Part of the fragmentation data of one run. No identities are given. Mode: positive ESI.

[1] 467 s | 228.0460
over 50%: 228.0446. 15 to 50%: 209.1653. up to 15%: 182.9946, 193.1233, 211.1236.

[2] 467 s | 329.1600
over 50%: 329.1564. 15 to 50%: 123.1182, 137.0578, 167.1104, 178.0916, 207.1258, 239.1172, 251.1229, 265.1873, 271.1534, 284.3259, 287.9676, 288.0443, 295.1122, 327.0025, 327.2496, 327.3756. up to 15%: 181.0775, 256.1002, 265.2085, 311.2166, 327.1701.

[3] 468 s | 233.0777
over 50%: 233.0793. 15 to 50%: 215.1216.

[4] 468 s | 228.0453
over 50%: 228.0465. 15 to 50%: 77.9674, 192.1965. up to 15%: 170.0095, 223.0340.

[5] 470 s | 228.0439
over 50%: 77.9691, 85.0278, 169.0829, 187.0553, 204.1382, 211.1703.

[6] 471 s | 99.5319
over 50%: 98.9514.

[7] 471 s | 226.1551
over 50%: 111.1141, 123.0799, 178.9994, 212.1467, 221.0224. 15 to 50%: 181.1167. up to 15%: 159.0556, 167.0751, 209.1463.

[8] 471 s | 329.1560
over 50%: 329.1596. 15 to 50%: 124.0830, 137.0585, 140.0774, 165.1202, 255.1188, 259.1618, 327.2454. up to 15%: 119.0839, 253.1013.

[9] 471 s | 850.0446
over 50%: 808.0109. 15 to 50%: 228.9147, 530.3657, 563.9645, 675.9665, 675.9968, 850.0410. up to 15%: 185.9435, 203.1272, 236.1352, 245.9354, 273.1021, 285.1906, 339.2162, 431.9492, 487.3791, 544.8709, 576.5156, 691.1273, 767.9847, 806.2044, 847.6006.

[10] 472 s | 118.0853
over 50%: 118.0869. 15 to 50%: 118.1269. up to 15%: 116.9671.

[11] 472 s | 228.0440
over 50%: 228.0469. 15 to 50%: 146.0710, 192.1408, 209.1542, 216.9321.

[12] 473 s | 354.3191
over 50%: 331.3036, 354.3179. 15 to 50%: 332.3062. up to 15%: 76.9997, 111.1153, 141.1148, 147.0825, 216.1321, 223.0584, 226.0912, 263.2356, 313.2212, 313.2958, 349.3119, 352.2181.

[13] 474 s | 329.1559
over 50%: 329.1557. 15 to 50%: 101.0751, 165.1124, 255.1223, 278.9020. up to 15%: 109.9522, 137.0534, 147.0780, 165.0461, 175.0550, 183.0675, 197.0760, 227.1462, 253.0707, 265.0908, 286.8719, 295.2242, 307.0936, 313.1382, 327.1781, 327.2228, 327.3027.

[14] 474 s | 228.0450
over 50%: 228.0451. up to 15%: 99.0789, 137.0903, 171.1017, 173.0283, 186.0618, 192.1061, 209.1221.

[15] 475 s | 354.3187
over 50%: 331.3041, 354.3173. 15 to 50%: 113.0791, 313.2903, 332.3035. up to 15%: 85.0468, 95.0166, 123.0782, 127.0903, 131.0882, 139.1423, 181.0874, 222.0508, 233.0495, 247.0767, 247.1242, 265.0735, 279.1643, 293.1492, 296.2950, 314.3015, 349.3139.

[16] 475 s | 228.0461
over 50%: 228.0437. up to 15%: 111.0430.

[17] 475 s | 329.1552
over 50%: 329.1508. 15 to 50%: 105.0331, 188.0355, 194.9974, 201.0321, 229.1002, 255.1202, 264.9445, 286.3093. up to 15%: 97.0771, 197.0759, 304.8933, 327.1360.

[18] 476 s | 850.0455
over 50%: 808.0006. 15 to 50%: 236.9637, 271.1551, 279.8317, 449.2525, 675.9682, 809.0045. up to 15%: 97.0649, 207.1021, 248.9142, 254.9687, 264.9337, 268.8804, 372.0497, 445.2400, 563.9772, 583.9509, 695.9772, 721.2997, 765.9571, 803.5478, 848.2772.

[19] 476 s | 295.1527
over 50%: 295.1502. 15 to 50%: 123.0760, 137.1372, 177.0922, 181.1663, 203.0215, 235.1277, 252.9923, 256.2657, 258.0886, 259.0952, 260.1693, 293.1762. up to 15%: 165.0495, 239.0782, 259.1278.

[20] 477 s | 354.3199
over 50%: 313.2938, 331.3018, 354.3212. 15 to 50%: 99.0614, 332.3082, 333.3034, 349.3133. up to 15%: 127.1091, 131.0870, 133.1042, 147.0762, 184.0705, 222.0535, 230.1411, 248.0857, 263.0759, 278.9499, 283.1603, 313.2015, 330.8557, 331.0201, 334.2065.

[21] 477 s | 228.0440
over 50%: 228.0442. 15 to 50%: 78.9745, 129.0564, 169.0879. up to 15%: 97.9903, 153.0516, 185.0105, 186.9618, 211.1727.

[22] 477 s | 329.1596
over 50%: 329.1590. 15 to 50%: 97.0638, 139.0724, 149.0583, 165.1163, 176.9861, 178.0705, 181.1207, 238.2510, 289.1057, 289.2326, 311.1927, 311.2676, 327.2062. up to 15%: 240.0421, 277.2179, 327.1414, 327.2797.

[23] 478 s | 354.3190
over 50%: 331.3062, 354.3193. 15 to 50%: 332.3060. up to 15%: 77.0069, 99.0587, 101.0418, 113.0810, 119.0902, 139.1468, 156.0708, 185.0803, 223.0977, 230.1392, 301.2436, 313.2935, 314.2930, 331.1877, 349.3021, 352.2346.

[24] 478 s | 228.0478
over 50%: 108.0515, 149.0548, 157.1252, 186.0529, 208.0512, 209.2004.

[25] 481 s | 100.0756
over 50%: 100.0763. 15 to 50%: 99.0944. up to 15%: 100.1086.

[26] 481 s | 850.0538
over 50%: 808.0011. 15 to 50%: 227.9305, 313.1813, 328.9653, 347.2005, 375.9186, 432.9098, 675.9842, 808.9785, 809.0267, 850.0470. up to 15%: 228.9116, 271.0734, 293.1803, 391.9314, 409.8179, 430.2735, 442.1194, 521.9930, 527.9832, 713.1077, 847.6720.

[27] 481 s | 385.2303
over 50%: 255.1240, 338.3381. 15 to 50%: 205.0188, 209.1098, 226.1244, 236.9466, 282.0246, 288.1245, 289.8322, 295.1574, 297.1312, 307.0833, 308.9559, 331.3129, 338.2292, 339.3426, 352.3325, 383.2043, 383.2732, 383.3184. up to 15%: 346.8882.

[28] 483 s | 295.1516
over 50%: 189.0182. 15 to 50%: 137.1296, 199.1025, 217.0549, 226.9496, 233.1478, 243.1189, 249.2352, 255.2333, 277.1819, 293.1345, 293.1688, 295.1547. up to 15%: 235.1276.

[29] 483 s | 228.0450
over 50%: 186.9538, 187.0509, 196.0671, 209.1503. 15 to 50%: 209.1912.

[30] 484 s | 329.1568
over 50%: 174.9872, 255.1193, 327.0494, 327.2444. 15 to 50%: 152.1506, 191.0078, 255.9060, 287.0690, 303.1744, 313.3045, 327.0145, 327.1796. up to 15%: 256.1469.

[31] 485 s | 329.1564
over 50%: 329.1546. 15 to 50%: 124.0911, 135.0631, 175.1095, 207.0111, 209.1216, 215.0375, 237.1062, 239.2393, 255.1190, 297.0563, 327.1450. up to 15%: 125.0218, 133.9698, 289.2087, 293.0316.

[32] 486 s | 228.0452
over 50%: 228.0430. up to 15%: 149.0608, 156.8990, 186.9878, 191.1074, 194.0358, 211.0884.

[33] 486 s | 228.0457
over 50%: 228.0465. up to 15%: 123.1150, 141.0962, 154.0562, 163.0071, 204.9669.

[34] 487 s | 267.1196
over 50%: 267.1180. 15 to 50%: 184.8833, 212.1425, 224.1517, 225.0995, 227.2073, 231.1351, 238.9178, 249.1459, 265.1455. up to 15%: 151.0735, 192.0725, 192.2003.

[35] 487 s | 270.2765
over 50%: 102.1008, 140.0518, 181.1584, 197.0747, 231.0558, 233.1570, 243.0999, 253.0296, 253.2263, 254.2164, 255.1161, 255.1615, 261.0474. 15 to 50%: 236.0641.

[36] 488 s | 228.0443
over 50%: 228.0454. 15 to 50%: 109.0984, 181.1298, 181.1655, 211.9895. up to 15%: 133.0163, 188.0130, 209.1084, 222.0690.

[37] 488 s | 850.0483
over 50%: 808.0054, 850.0387. 15 to 50%: 252.2591, 523.9600, 809.0025. up to 15%: 223.0553, 232.9206, 235.9758, 236.9602, 245.9377, 255.2376, 267.0504, 290.9273, 405.3001, 436.9408, 473.2176, 487.3357, 552.0168, 564.0028, 575.5063, 603.4547, 675.9915.

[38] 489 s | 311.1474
over 50%: 311.1442. 15 to 50%: 107.0834, 125.1033, 131.0928, 137.0599, 181.0917, 237.2150, 264.0663, 266.0953, 267.2001, 270.2802, 293.1292, 295.1896, 309.1326, 309.1847. up to 15%: 235.0810, 237.1170.

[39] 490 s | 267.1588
over 50%: 267.1619. 15 to 50%: 81.0663, 95.0904, 181.0913, 193.0874, 209.0819, 211.0979, 212.1494, 221.1070, 223.1744. up to 15%: 162.9865, 192.9220, 225.2191.

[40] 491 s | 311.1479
over 50%: 135.1205, 145.0902, 183.0671, 233.2259, 237.0999, 254.0433, 309.1350, 309.2369. 15 to 50%: 197.0815, 249.1044, 270.2876, 309.1763, 309.3147. up to 15%: 271.2759.

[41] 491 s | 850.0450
over 50%: 808.0006. 15 to 50%: 201.0490, 348.9884, 359.9486, 429.9581, 433.9528, 449.9543, 628.9758, 655.3483, 656.9924, 809.0101, 850.0377. up to 15%: 97.0634, 185.0487, 251.9442, 266.0061, 269.0081, 320.9161, 401.9477, 427.1091, 693.9927, 808.9743.

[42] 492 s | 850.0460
over 50%: 808.0062, 850.0539. 15 to 50%: 157.1222, 177.9849, 205.1258, 245.9352, 248.9312, 293.1070, 326.0497, 350.7677, 399.0965, 491.3044, 544.9654, 563.9724, 625.0302, 641.8769, 675.9924, 734.9741, 808.9980, 810.9895, 814.5157, 847.5222.

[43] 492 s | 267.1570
over 50%: 93.0680, 109.0954, 123.0898, 135.1138, 141.0221, 179.0686, 191.1881, 199.0887, 212.1379, 215.1561, 220.8995, 222.0211, 228.0508, 249.1474, 251.1976.

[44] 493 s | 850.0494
over 50%: 807.9957. 15 to 50%: 248.9115, 471.9469. up to 15%: 175.9826, 283.0259, 323.1084, 329.0067, 342.9444, 348.9677, 419.1993, 431.9473, 454.3014, 470.9673, 481.9719, 522.9131, 543.9650, 563.9664, 567.3901, 588.4477, 733.2653, 808.9881, 810.0146.

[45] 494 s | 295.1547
over 50%: 295.1559. 15 to 50%: 99.0810, 101.0608, 147.1141, 177.1299, 221.1246, 235.1399, 262.1699. up to 15%: 123.0390, 137.0576, 154.9056, 249.1429, 255.1387, 270.8364, 277.2087, 293.1354, 293.1713, 293.2256.

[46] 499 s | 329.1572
over 50%: 80.0252, 183.0719, 197.0758, 213.1284, 247.0313, 291.1899, 327.1694. 15 to 50%: 187.1443, 193.1283, 255.1147, 273.1134, 295.0775, 305.0246, 327.2512.

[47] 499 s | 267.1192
over 50%: 267.1226. 15 to 50%: 101.0591, 194.1335. up to 15%: 147.0611, 151.1480, 195.1372, 212.1329, 221.1110, 225.1442, 243.0822, 243.9154, 243.9366, 251.1092, 251.1852.

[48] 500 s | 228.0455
over 50%: 228.0434. 15 to 50%: 113.0436. up to 15%: 123.1195, 152.9896, 169.0477, 182.1549, 191.1053, 197.1916.

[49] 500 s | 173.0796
over 50%: 173.0779. up to 15%: 126.9678, 132.0050.

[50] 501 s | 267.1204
over 50%: 267.1240. 15 to 50%: 97.0983, 179.1004, 185.1235, 196.9987, 203.1372, 208.0243, 215.1490, 221.1452, 223.1263, 227.2026, 233.1195, 239.1164, 261.9351.

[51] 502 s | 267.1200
over 50%: 151.1154, 171.1123, 202.8952, 243.9191, 267.1208. 15 to 50%: 185.1379, 203.1269, 211.0944, 238.9269, 247.1028, 249.1407. up to 15%: 80.9472, 177.0594.

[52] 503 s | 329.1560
over 50%: 329.1563. up to 15%: 123.0405, 147.0580, 149.0560, 153.0922, 158.9610, 165.1101, 170.0873, 183.0610, 254.1515, 255.1155, 271.1099, 273.9187, 286.2891, 289.1108, 307.2212, 311.2119, 314.8250, 327.1353, 327.1763, 327.2528, 327.3572.

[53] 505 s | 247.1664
over 50%: 124.0866, 247.1698. 15 to 50%: 205.0843.

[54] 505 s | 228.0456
over 50%: 228.0466. up to 15%: 151.1151, 181.9477, 182.9491, 209.1491, 213.0083.

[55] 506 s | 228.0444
over 50%: 228.0436. up to 15%: 127.1115, 162.0652, 169.0800, 181.1555, 209.1202, 209.1910.

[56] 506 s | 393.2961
over 50%: 149.0235, 393.2942. 15 to 50%: 113.1317, 167.0354. up to 15%: 123.0389, 150.0269, 153.0506, 159.1259, 161.0936, 171.1027, 172.0262, 191.1415, 213.0141, 250.1488, 275.1920, 281.1303, 281.1755, 288.0720, 343.0055, 349.2050, 391.2144, 391.2452.

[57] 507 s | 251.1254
over 50%: 251.1246. 15 to 50%: 123.0427, 167.9000, 168.1046, 176.1180, 228.0498, 234.1634, 235.1298. up to 15%: 209.9788, 232.0757, 248.1360.

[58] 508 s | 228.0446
over 50%: 228.0452. up to 15%: 95.0831, 127.1066, 204.8899.

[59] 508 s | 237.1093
over 50%: 237.1108. 15 to 50%: 151.0647, 208.1822. up to 15%: 158.0387.

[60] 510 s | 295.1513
over 50%: 295.1533. 15 to 50%: 81.0768, 189.0083. up to 15%: 137.0567, 195.1073, 211.1184, 225.1181, 235.1287, 256.2607, 293.1781.

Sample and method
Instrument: maXis
Study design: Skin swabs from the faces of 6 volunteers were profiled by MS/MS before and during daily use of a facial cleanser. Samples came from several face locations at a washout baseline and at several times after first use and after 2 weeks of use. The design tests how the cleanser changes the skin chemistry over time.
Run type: blank
Title: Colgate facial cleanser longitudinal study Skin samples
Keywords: Facial cleanser, skin, temporal
